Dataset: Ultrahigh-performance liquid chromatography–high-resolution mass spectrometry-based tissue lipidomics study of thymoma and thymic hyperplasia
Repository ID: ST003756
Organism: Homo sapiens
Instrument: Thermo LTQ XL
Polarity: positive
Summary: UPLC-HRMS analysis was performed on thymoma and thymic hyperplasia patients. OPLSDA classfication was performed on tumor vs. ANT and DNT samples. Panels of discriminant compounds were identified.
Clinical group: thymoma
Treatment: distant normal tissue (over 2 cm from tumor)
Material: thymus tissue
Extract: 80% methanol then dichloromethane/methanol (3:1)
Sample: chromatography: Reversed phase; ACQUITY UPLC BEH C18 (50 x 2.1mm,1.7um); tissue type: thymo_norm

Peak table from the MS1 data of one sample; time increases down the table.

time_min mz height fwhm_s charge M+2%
7.56 932.619 1.7e4 14 1 13
7.56 909.542 1.7e4 15 1 16
7.56 960.746 1.6e4 38 1 -
7.56 1020.767 1.6e4 27 1 -
7.56 1018.752 5.4e3 28 1 -
7.56 184.073 4.9e3 17 - -
7.56 1049.803 3.4e3 23 - -
7.58 100.512 4.3e4 15 - -
7.58 100.623 2.0e4 12 - -
7.58 572.486 1.2e4 42 1 -
7.58 524.501 9.0e3 9 1 -
7.58 1031.792 3.1e3 22 - -
7.60 957.524 6.9e3 13 1 -
7.60 174.127 3.2e3 30 - -
7.62 748.525 9.0e3 13 1 -
7.62 887.561 6.6e3 9 1 -
7.63 992.735 9.3e3 69 1 -
7.63 1038.777 7.7e3 52 - -
7.63 780.631 4.6e3 16 - -
7.63 996.770 4.0e3 16 - -
7.63 114.054 3.8e3 40 - -
7.63 998.784 3.8e3 26 1 -
7.65 808.582 3.3e4 14 1 -
7.65 766.572 2.5e4 11 1 10
7.65 986.762 1.5e4 53 1 -
7.65 958.730 1.0e4 31 1 -
7.65 196.787 7.5e3 11 - -
7.65 1010.745 7.2e3 21 1 -
7.65 205.085 6.7e3 34 - -
7.65 1030.788 4.2e3 33 - -
7.65 146.173 3.8e3 16 - -
7.65 907.256 3.3e3 48 - -
7.65 904.551 3.3e3 8 - -
7.67 1002.756 6.5e3 29 1 -
7.67 545.458 3.6e3 22 - -
7.69 460.267 9.0e3 91 1 -
7.69 932.715 5.0e3 30 1 -
7.70 738.501 4.1e3 9 1 -
7.72 792.587 3.5e3 21 - -
7.74 530.345 1.7e4 88 - -
